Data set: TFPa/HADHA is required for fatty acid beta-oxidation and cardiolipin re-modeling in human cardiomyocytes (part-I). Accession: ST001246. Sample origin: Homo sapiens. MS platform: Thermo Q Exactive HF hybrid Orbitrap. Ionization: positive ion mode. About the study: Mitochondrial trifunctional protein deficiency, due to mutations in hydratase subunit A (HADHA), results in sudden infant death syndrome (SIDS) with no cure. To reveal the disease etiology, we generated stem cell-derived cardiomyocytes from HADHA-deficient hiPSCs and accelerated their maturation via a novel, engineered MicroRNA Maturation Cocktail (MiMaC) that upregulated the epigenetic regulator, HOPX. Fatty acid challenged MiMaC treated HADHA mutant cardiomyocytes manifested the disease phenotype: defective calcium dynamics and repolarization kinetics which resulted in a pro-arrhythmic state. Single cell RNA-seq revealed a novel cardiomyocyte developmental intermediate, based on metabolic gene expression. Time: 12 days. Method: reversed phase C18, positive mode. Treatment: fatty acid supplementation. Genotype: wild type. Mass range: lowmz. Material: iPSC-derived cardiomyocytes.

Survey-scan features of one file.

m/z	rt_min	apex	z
482.3243	2.13	3.4e5	1
198.1766	2.13	2.6e5	-
135.0837	2.14	2.0e5	-
394.3526	2.15	3.1e5	1
548.3006	2.16	1.1e6	1
531.2740	2.16	7.8e5	1
576.3321	2.16	3.5e5	1
632.3944	2.16	1.8e5	1
618.3788	2.16	5.1e5	1
196.1797	2.16	1.5e5	-
135.0837	2.19	2.1e5	1
314.3417	2.20	3.3e5	1
214.1085	2.20	2.5e5	-
570.4573	2.20	1.5e5	1
131.1623	2.21	7.6e5	-
403.3526	2.21	2.1e5	-
200.1645	2.21	2.0e5	-
196.1591	2.21	1.4e5	-
526.4313	2.22	2.9e5	1
156.1131	2.23	7.5e5	-
482.4051	2.23	5.0e5	1
352.2482	2.23	1.6e5	-
436.8421	2.23	1.5e5	2
438.3787	2.23	8.0e5	1
410.2622	2.25	1.2e6	1
394.3526	2.25	8.0e5	1
387.2792	2.25	7.1e5	1
146.0634	2.25	1.7e5	-
386.2715	2.25	1.7e5	-
350.3263	2.26	4.8e5	1
256.2633	2.26	4.3e5	1
333.2995	2.26	1.9e5	-
306.3001	2.26	1.6e5	-
289.2735	2.26	1.4e5	-
377.3260	2.26	1.3e5	-
312.3623	2.27	2.0e5	1
216.9226	2.28	2.5e5	-
164.9299	2.31	1.9e5	-
424.2631	2.32	1.4e6	1
454.3888	2.32	1.4e6	1
452.2946	2.32	4.7e5	1
214.0990	2.33	4.6e5	-
196.1590	2.33	1.5e5	-
213.2322	2.34	1.5e5	-
214.9523	2.34	1.4e5	-
286.2289	2.36	1.2e6	1
269.2262	2.36	4.6e5	1
214.1084	2.36	1.3e5	-
430.3889	2.37	4.1e5	1
164.9204	2.38	1.9e5	-
225.2092	2.38	1.9e5	-
353.2660	2.40	3.7e5	-
214.1449	2.41	1.3e5	-
214.0306	2.41	1.3e5	-
135.0837	2.42	2.4e5	-
317.1147	2.42	1.8e5	-
372.3469	2.42	1.8e5	-
214.0330	2.43	1.5e5	-
696.3511	2.44	1.7e5	-
466.3293	2.45	4.3e5	1
710.3945	2.45	1.6e6	1
974.9567	2.45	1.4e6	2
700.3141	2.45	1.0e6	1
752.4399	2.45	7.4e5	1
282.2789	2.45	5.8e5	1
675.2617	2.45	5.1e5	1
988.9718	2.45	4.8e5	2
696.3821	2.45	4.5e5	-
668.3465	2.45	4.3e5	1
659.7895	2.45	2.8e5	-
159.5742	2.45	2.3e5	-
680.3474	2.45	2.1e5	-
832.4665	2.45	2.1e5	-
581.2413	2.45	1.9e5	-
622.2841	2.45	1.6e5	-
727.2746	2.45	1.4e5	-
986.4958	2.46	1.3e6	2
163.5842	2.46	1.1e6	-
697.3620	2.46	1.1e6	1
977.4352	2.46	8.2e5	2
163.8305	2.46	6.1e5	-
159.3232	2.46	5.9e5	-
654.8333	2.46	5.6e5	-
717.2456	2.46	5.6e5	1
170.5875	2.46	4.4e5	-
656.8084	2.46	4.1e5	2
159.3275	2.46	3.8e5	-
163.8349	2.46	3.8e5	-
678.3326	2.46	3.6e5	-
170.5920	2.46	2.8e5	-
695.3582	2.46	2.7e5	-
408.2929	2.46	2.6e5	-
174.1277	2.46	1.9e5	-
181.0992	2.46	1.9e5	-
170.8384	2.46	1.8e5	-
834.4823	2.46	1.7e5	-
164.0816	2.46	1.3e5	-
347.2480	2.47	2.3e5	-
304.2091	2.47	2.1e5	-
135.0837	2.48	2.3e5	-
226.2167	2.48	1.9e5	-
937.4371	2.48	1.7e5	1
822.3552	2.48	1.3e5	-
158.0963	2.48	1.3e5	-
196.1800	2.52	1.6e5	-
414.3689	2.52	1.5e5	-
540.4469	2.52	1.5e5	-
214.1016	2.53	6.7e5	-
683.5436	2.53	5.4e5	1
376.3423	2.53	2.6e5	1
369.2401	2.53	2.4e5	-
415.2364	2.53	2.3e5	1
538.3863	2.53	1.4e5	-
331.2841	2.54	6.3e5	1
348.3108	2.54	4.0e5	1
313.2735	2.54	2.0e5	-
156.1131	2.55	8.7e5	-
463.1663	2.55	1.6e5	-
496.4205	2.55	1.6e5	-
196.1592	2.55	1.6e5	-
679.4176	2.55	1.6e5	-
674.4628	2.55	1.6e5	1
130.1612	2.55	1.6e5	-
142.0039	2.56	1.8e5	-
378.2217	2.56	1.5e5	-
452.3945	2.57	2.2e5	1
429.2976	2.57	2.0e5	1
408.3681	2.58	1.5e5	-
180.1594	2.58	4.6e5	-
259.1473	2.58	2.9e5	-
379.2817	2.58	2.4e5	-
135.0838	2.59	2.2e5	-
434.1717	2.60	1.9e5	-
399.3582	2.62	2.3e5	1
356.3523	2.63	4.2e5	1
250.8039	2.64	1.3e5	-
278.8933	2.65	1.8e5	-
419.2769	2.65	3.1e5	1
414.3216	2.66	2.1e5	-
174.1277	2.69	2.3e5	-
347.2481	2.70	2.8e5	1
308.2948	2.72	3.3e5	1
379.2817	2.72	6.2e5	-
520.3686	2.72	4.9e5	1
146.0634	2.72	1.7e5	-
700.3740	2.76	5.2e5	1
770.4523	2.76	4.2e5	1
728.4054	2.76	2.7e5	1
683.3469	2.76	2.4e5	1
220.9343	2.76	1.6e5	-
784.4669	2.76	1.4e5	-
142.9481	2.76	1.3e5	-
244.1908	2.78	2.9e5	1
198.1767	2.78	2.2e5	-
226.1801	2.79	1.0e6	1
270.2427	2.79	7.6e5	1
473.4312	2.79	6.4e5	1
430.3638	2.79	5.6e5	1
250.1777	2.79	4.5e5	-
227.2117	2.79	2.3e5	-
487.4468	2.79	2.2e5	1
193.1588	2.79	2.0e5	-
208.1697	2.79	1.7e5	-
211.1695	2.79	1.6e5	-
209.1539	2.79	1.6e5	-
288.9217	2.79	1.3e5	-
554.1761	2.81	7.0e5	1
125.1074	2.81	2.2e5	-
400.3784	2.81	1.6e5	-
371.1009	2.82	2.3e5	1
225.2093	2.82	2.4e5	-
196.1589	2.82	1.6e5	-
214.1086	2.83	1.9e5	-
384.3833	2.83	1.8e5	-
213.2316	2.85	1.4e5	-
214.9550	2.85	1.3e5	-
387.2793	2.87	2.9e5	1
211.1935	2.87	2.7e5	-
164.9299	2.87	2.1e5	-
130.1614	2.87	1.7e5	-
342.1676	2.87	1.5e5	-
135.0838	2.89	2.5e5	-
164.9205	2.89	1.9e5	-
125.0710	2.89	1.5e5	-
523.3240	2.91	6.1e5	1
546.4004	2.91	4.6e5	1
579.2925	2.91	1.9e5	1
588.4468	2.91	1.9e5	1
196.1594	2.91	1.5e5	-
303.1469	2.91	1.5e5	-
214.0704	2.92	1.9e5	-
473.4312	2.93	9.1e5	1
250.1777	2.93	5.7e5	1
487.4466	2.93	4.1e5	1
227.2117	2.93	2.2e5	-
208.1697	2.93	1.4e5	-
226.1801	2.94	9.1e5	1
270.2427	2.94	6.7e5	1
430.3638	2.94	6.6e5	1
193.1587	2.94	1.9e5	-
211.1694	2.94	1.8e5	-
266.1724	2.94	1.7e5	-
445.3744	2.94	1.7e5	-
459.4156	2.94	1.6e5	-
310.3104	2.95	3.6e5	-
455.3344	2.95	1.6e5	-
487.2112	2.95	1.5e5	-
543.1543	2.95	1.4e5	-
196.1802	2.95	1.3e5	-
156.1131	2.96	1.0e6	-
327.2893	2.96	8.7e5	1
435.2693	2.96	4.8e5	1
383.2560	2.96	4.1e5	1
429.2522	2.96	3.1e5	1
198.1766	2.96	2.4e5	-
497.2394	2.96	2.1e5	-
351.3080	2.96	2.0e5	-
541.1575	2.96	1.9e5	-
763.5161	2.96	1.7e5	-
140.0681	2.96	1.5e5	-
773.5443	2.96	1.4e5	-
827.4900	2.96	1.3e5	-
214.0800	2.96	7.0e5	-
214.0739	2.96	3.4e5	-
483.1990	2.96	2.0e5	-
214.1087	2.96	2.0e5	-
390.3576	2.96	1.9e5	-
425.2403	2.96	1.7e5	-
214.1053	2.99	3.2e5	-
456.4046	3.00	4.0e5	1
302.1444	3.01	1.4e6	-
464.3161	3.01	3.0e5	1
211.1935	3.01	2.4e5	-
206.8938	3.01	1.4e5	-
256.8204	3.01	1.4e5	-
554.4624	3.01	1.3e5	-
381.2828	3.02	2.1e5	-
510.4359	3.03	1.6e5	-
395.2766	3.03	4.8e5	1
340.3939	3.03	1.6e5	-
645.4652	3.03	1.4e5	2
339.2869	3.04	3.2e5	-
466.4101	3.04	2.5e5	-
164.9299	3.04	1.9e5	-
579.2925	3.04	1.7e5	1
303.1470	3.04	1.7e5	-
220.9344	3.04	1.4e5	-
342.1677	3.04	1.4e5	-
214.0330	3.05	1.4e5	-
422.3839	3.06	3.3e5	-
683.3471	3.06	2.6e5	1
164.9205	3.06	2.4e5	-
125.1073	3.06	2.2e5	-
482.4203	3.06	2.2e5	-
700.3733	3.06	1.4e5	-
131.1623	3.06	1.3e6	-
455.3342	3.06	8.3e5	1
216.9226	3.06	3.2e5	-
317.1148	3.06	2.9e5	-
450.3789	3.06	2.2e5	-
323.1965	3.06	2.0e5	-
225.2092	3.06	2.0e5	-
210.0583	3.06	1.8e5	-
601.9413	3.06	1.5e5	-
353.2662	3.06	1.3e5	-
579.4263	3.07	1.8e5	2
187.0575	3.08	3.7e5	-
135.0838	3.08	3.4e5	-
378.3577	3.08	2.0e5	-
196.1591	3.08	1.5e5	-
612.4038	3.08	1.4e5	-
539.2060	3.10	1.4e5	-
537.2099	3.10	2.6e5	-
547.2383	3.10	1.6e5	-
654.3316	3.11	5.3e5	-
387.2792	3.11	4.1e5	-
483.2625	3.11	3.5e5	-
140.0681	3.11	1.5e5	-
443.3476	3.13	1.3e6	1
132.1382	3.13	3.5e5	-
405.3185	3.13	2.5e5	-
541.2465	3.13	1.8e5	-
237.1708	3.13	1.7e5	-
551.2497	3.13	1.5e5	-
489.2797	3.13	1.3e6	1
486.4149	3.13	5.6e5	1
472.3997	3.13	4.5e5	-
506.2699	3.13	2.9e5	-
935.5120	3.13	2.8e5	-
265.2523	3.13	2.8e5	-
279.1409	3.13	1.8e5	-
458.3837	3.13	1.7e5	-
274.2741	3.13	1.6e5	-
500.4305	3.14	6.1e5	1
937.5095	3.14	1.8e5	-
595.1678	3.15	2.9e5	-
597.1651	3.15	2.5e5	-
811.5681	3.16	1.8e5	-
341.3051	3.16	1.4e5	-
131.1623	3.17	1.5e6	-
342.1675	3.17	1.4e5	-
380.2793	3.18	1.2e6	-
350.2541	3.18	3.4e5	-
216.9226	3.18	3.4e5	-
435.3217	3.18	3.1e5	1
401.3413	3.18	2.9e5	-
317.1147	3.18	2.6e5	-
211.1934	3.18	2.4e5	-
164.9204	3.18	2.2e5	-
190.0498	3.18	1.7e5	-
579.2923	3.18	1.6e5	-
225.2091	3.18	1.5e5	-
454.2928	3.18	1.3e5	-
164.9300	3.19	1.8e5	-
691.4178	3.19	1.8e5	1
214.0738	3.19	3.5e5	-
323.1964	3.19	2.2e5	-
198.1766	3.19	2.1e5	-
256.8204	3.19	1.9e5	-
429.2399	3.20	2.2e5	-
303.1467	3.20	1.8e5	-
528.3257	3.20	1.4e5	-
464.3729	3.21	2.8e5	1
362.3415	3.22	3.8e5	-
499.2108	3.22	1.5e5	-
511.2941	3.23	4.7e5	-
269.2262	3.23	4.3e5	1
576.4173	3.23	3.0e5	-
534.3703	3.23	2.1e5	-
279.1768	3.23	2.1e5	-
855.5212	3.23	1.9e5	-
236.1675	3.23	1.2e6	-
506.3389	3.23	5.9e5	1
298.3105	3.23	3.0e5	-
404.3731	3.23	1.6e5	-
851.5031	3.23	1.4e5	-
156.1131	3.24	1.3e6	-
397.2711	3.24	8.1e5	1
140.0681	3.24	5.6e5	-
267.2681	3.24	4.7e5	-
365.3235	3.24	4.6e5	-
747.5925	3.24	4.2e5	1
801.5756	3.24	4.0e5	-
791.5479	3.24	3.3e5	-
389.2684	3.24	2.4e5	-
497.2143	3.24	2.0e5	-
723.6316	3.24	1.9e5	-
849.5051	3.24	1.9e5	-
555.1732	3.24	1.8e5	-
388.3419	3.24	1.6e5	-
432.2900	3.24	1.5e5	-
449.2849	3.25	6.9e5	1
439.2561	3.25	4.9e5	-
441.2529	3.25	2.2e5	-
198.1766	3.25	1.9e5	-
511.2552	3.25	1.8e5	-
165.1135	3.25	1.3e5	-
420.2895	3.25	7.7e5	-
371.2404	3.25	4.1e5	1
443.2679	3.25	2.7e5	-
557.1703	3.25	2.0e5	-
507.2435	3.25	2.0e5	-
284.2946	3.25	1.8e5	-
511.3604	3.25	1.8e5	-
453.3186	3.25	1.6e5	-
857.5193	3.25	1.6e5	-
528.3257	3.25	1.5e5	-
196.1804	3.26	1.5e5	-
568.3787	3.27	3.8e5	1
195.1227	3.27	2.1e5	-
352.2481	3.28	4.0e5	1
342.1676	3.28	2.5e5	-
338.2325	3.28	2.0e5	-
411.3401	3.28	1.6e5	-
771.5739	3.28	1.5e5	-
458.4202	3.29	2.2e5	-
130.1612	3.29	2.7e5	-
371.1013	3.30	1.4e5	-
214.1052	3.32	2.7e5	-
214.1085	3.32	2.1e5	-
331.3206	3.33	2.3e5	-
206.8938	3.33	1.9e5	-
220.9343	3.33	1.3e5	-
317.1148	3.34	3.3e5	-
198.1767	3.34	2.2e5	-
210.0582	3.34	1.8e5	-
390.2790	3.34	1.6e5	-
579.2926	3.35	2.2e5	-
278.8933	3.35	1.5e5	-
303.1469	3.35	1.8e5	-
198.8622	3.35	1.4e5	-
164.9299	3.36	2.1e5	-
725.5203	3.36	1.7e5	2
353.2661	3.36	1.5e5	-
142.9481	3.36	1.3e5	-
703.5083	3.37	3.9e5	2
211.1935	3.37	3.8e5	-
225.2092	3.37	2.8e5	-
146.0634	3.37	1.6e5	-
130.1637	3.37	1.3e5	-
